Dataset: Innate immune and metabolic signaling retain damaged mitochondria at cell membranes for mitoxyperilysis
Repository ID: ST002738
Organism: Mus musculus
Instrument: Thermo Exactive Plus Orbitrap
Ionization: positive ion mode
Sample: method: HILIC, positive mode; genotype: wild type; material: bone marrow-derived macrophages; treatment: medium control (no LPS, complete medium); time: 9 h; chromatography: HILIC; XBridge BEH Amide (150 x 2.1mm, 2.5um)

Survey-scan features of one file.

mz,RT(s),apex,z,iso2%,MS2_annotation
84.0555,7,5.9e6,-,-,
67.0291,7,4.1e6,-,-,
176.1053,7,3.4e6,-,-,
163.0975,25,9.4e6,-,-,
84.0555,25,7.3e6,-,-,
210.1961,28,7.4e6,-,-,C12H24N3+
185.1646,37,6.1e6,1,-,C10H21N2O+
141.1384,37,5.2e6,-,-,C8H17N2+
98.0711,41,1.6e7,1,-,C4H8N3+
107.0602,41,2.8e6,-,-,
72.0682,44,3.1e6,1,-,
297.2778,51,6.3e6,-,-,
161.0819,51,3.2e6,-,-,
125.0828,51,3.2e6,1,-,
107.0602,51,3.0e6,-,-,
107.0602,66,3.4e6,-,-,
123.0789,85,1.5e8,-,-,
125.0901,85,1.8e7,1,-,
163.0976,85,1.4e7,-,-,
140.0817,85,6.8e6,-,-,
137.0946,85,3.0e6,-,-,
124.0867,101,2.5e8,-,-,
139.0739,101,6.2e6,-,-,
107.0602,101,3.4e6,-,-,
98.0473,101,3.0e6,-,-,
112.0504,101,2.7e6,1,-,
85.0395,103,3.5e7,1,-,
107.0701,103,1.5e7,-,-,
99.0551,103,1.0e7,-,-,
84.0555,103,8.7e6,1,-,
60.0446,103,8.6e6,1,-,
100.0629,103,6.5e6,-,-,
72.0682,103,4.8e6,-,-,
179.0924,105,5.9e6,-,-,C8H11N4O+
271.2623,107,2.4e7,1,-,C17H35O2+
125.0826,107,3.4e6,1,-,
167.0925,117,1.3e7,1,-,
82.0524,119,1.1e8,1,-,
149.0820,119,1.0e7,1,-,
124.0830,119,9.5e6,-,-,
67.0291,119,7.9e6,-,-,
176.1054,119,5.5e6,1,-,
135.0789,119,4.3e6,1,-,
107.0603,119,3.9e6,1,-,
94.0524,119,3.5e6,1,-,
81.0446,121,4.3e7,-,-,
116.1068,130,2.6e7,-,-,C6H14NO+
70.0651,133,3.9e7,1,-,
83.0602,137,5.9e6,-,-,C4H7N2+
144.9820,139,3.7e6,-,-,
107.0602,142,3.2e6,-,-,
72.0682,162,3.3e6,1,-,
125.0820,171,3.7e6,-,-,
107.0602,171,3.5e6,-,-,
107.0603,185,3.0e6,-,-,
309.1111,189,1.2e8,1,1,C19H17O4+
354.1688,189,1.9e7,1,2,C21H24NO4+
382.2001,189,1.6e7,1,3,
167.1540,189,7.5e6,-,-,C10H19N2+
163.0387,189,7.1e6,1,-,
331.0930,189,6.4e6,1,-,
84.0555,207,9.1e6,-,-,
72.0682,207,3.0e6,-,-,
684.2001,210,4.1e6,1,41,
610.1819,212,3.0e7,1,29,
536.1649,212,8.2e6,1,19,
638.2134,212,6.0e6,1,33,
708.5088,214,1.6e7,1,13,
736.5404,214,1.1e7,1,12,
663.4519,214,1.0e7,1,11,
83.0602,217,6.6e6,-,-,C4H7N2+
334.1769,223,2.1e7,1,33,
346.2212,223,7.7e6,-,-,
318.1900,223,3.2e6,-,-,
357.2133,226,7.8e6,2,-,
113.0596,226,6.3e6,-,-,
713.4190,226,4.2e6,1,-,
430.2423,228,8.6e7,1,-,C21H36NO8+
312.3250,228,3.9e6,1,-,
323.1267,230,4.0e6,-,-,Pyranocoumarin; C20H18O4 [M+H]+
326.3406,233,4.1e6,-,-,C21H44NO+
278.1953,233,3.4e6,-,-,
298.3094,235,5.5e6,-,-,
292.2109,242,1.0e7,1,-,C14H30NO5+
203.1387,242,7.3e6,-,-,C9H19N2O3+
247.1533,242,7.0e6,1,-,C12H23O5+
368.2630,242,3.5e6,-,-,
293.1949,244,1.3e7,1,-,
338.2525,244,1.1e7,1,-,C16H36NO6+
315.1767,244,6.2e6,-,-,
113.0595,244,5.3e6,-,-,
269.1350,244,4.9e6,1,-,
310.2214,244,3.1e6,1,-,
421.3161,246,2.1e7,1,-,
449.3475,246,1.9e7,1,-,
393.2848,246,1.3e7,-,-,
101.0596,246,9.7e6,1,-,
376.2582,246,8.8e6,-,-,C21H34N3O3+
279.1793,246,6.3e6,1,-,
301.1611,246,3.2e6,-,-,
